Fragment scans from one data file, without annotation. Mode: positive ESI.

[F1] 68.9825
strong (>30%): 42.034
medium (5-30%): 40.987

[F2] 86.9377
strong (>30%): 42.967 69.934 70.942
medium (5-30%): 43.019 53.939 55.934 86.936

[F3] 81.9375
strong (>30%): 53.038 55.054 55.935
medium (5-30%): 65.039

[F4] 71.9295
strong (>30%): 42.034 44.050 55.935 57.058
medium (5-30%): 55.055 55.957 56.049 71.929
weak (<5%): 40.869

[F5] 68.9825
strong (>30%): 42.034
medium (5-30%): 41.040 65.966

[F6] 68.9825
strong (>30%): 41.003 65.963
medium (5-30%): 41.038 52.940
weak (<5%): 41.027

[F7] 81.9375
strong (>30%): 55.054 81.939
medium (5-30%): 40.988

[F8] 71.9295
strong (>30%): 42.034 44.050 53.039 56.049 57.057 70.067 71.929
medium (5-30%): 55.956

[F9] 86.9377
strong (>30%): 42.966 53.940 69.934 70.942
medium (5-30%): 44.050 56.941

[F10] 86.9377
strong (>30%): 44.997 69.933 70.943
medium (5-30%): 41.038 42.965 44.048 53.940 55.936 56.944 71.069

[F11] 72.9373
strong (>30%): 55.935 72.937
medium (5-30%): 45.034
weak (<5%): 44.995

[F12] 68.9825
strong (>30%): 42.033 65.965
medium (5-30%): 52.940
weak (<5%): 65.996

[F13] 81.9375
strong (>30%): 41.027 41.039 42.034
medium (5-30%): 55.056

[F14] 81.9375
strong (>30%): 49.989 77.038
weak (<5%): 50.019

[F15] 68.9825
strong (>30%): 42.033
medium (5-30%): 68.985

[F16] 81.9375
strong (>30%): 41.040
medium (5-30%): 50.398

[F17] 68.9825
strong (>30%): 41.039 42.034
medium (5-30%): 40.494

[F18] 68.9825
strong (>30%): 40.494 40.762 41.038 41.311 42.033

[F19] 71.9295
strong (>30%): 42.034 44.050 55.958 57.057
medium (5-30%): 41.000 44.794 53.039 55.054 55.934 71.928

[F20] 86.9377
strong (>30%): 42.967 69.933 70.941
medium (5-30%): 56.943 86.935
weak (<5%): 69.990

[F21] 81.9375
strong (>30%): 53.038
medium (5-30%): 53.064 66.045 79.055
weak (<5%): 53.078

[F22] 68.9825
strong (>30%): 41.040 42.034 42.958
medium (5-30%): 42.051 56.965
weak (<5%): 65.971

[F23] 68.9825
strong (>30%): 41.039 42.035
medium (5-30%): 53.937
weak (<5%): 42.066

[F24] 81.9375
strong (>30%): 41.039 79.056
medium (5-30%): 52.020 54.033

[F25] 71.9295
strong (>30%): 44.050 71.929
medium (5-30%): 42.035 43.054 55.936 55.958 56.049 57.057 59.465
weak (<5%): 44.013

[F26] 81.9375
strong (>30%): 40.987 65.941 65.994
medium (5-30%): 65.039

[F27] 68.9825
strong (>30%): 41.038 42.035 65.965

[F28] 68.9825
strong (>30%): 40.494 41.002 41.039 42.034

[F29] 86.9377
strong (>30%): 69.934 70.942
medium (5-30%): 44.048 55.934 56.943 58.066 72.077
weak (<5%): 42.965 71.950 86.935

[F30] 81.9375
strong (>30%): 42.034 67.041
weak (<5%): 67.074

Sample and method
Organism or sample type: Homo sapiens
Acquired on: 6545 Q-TOF LC/MS
Dataset: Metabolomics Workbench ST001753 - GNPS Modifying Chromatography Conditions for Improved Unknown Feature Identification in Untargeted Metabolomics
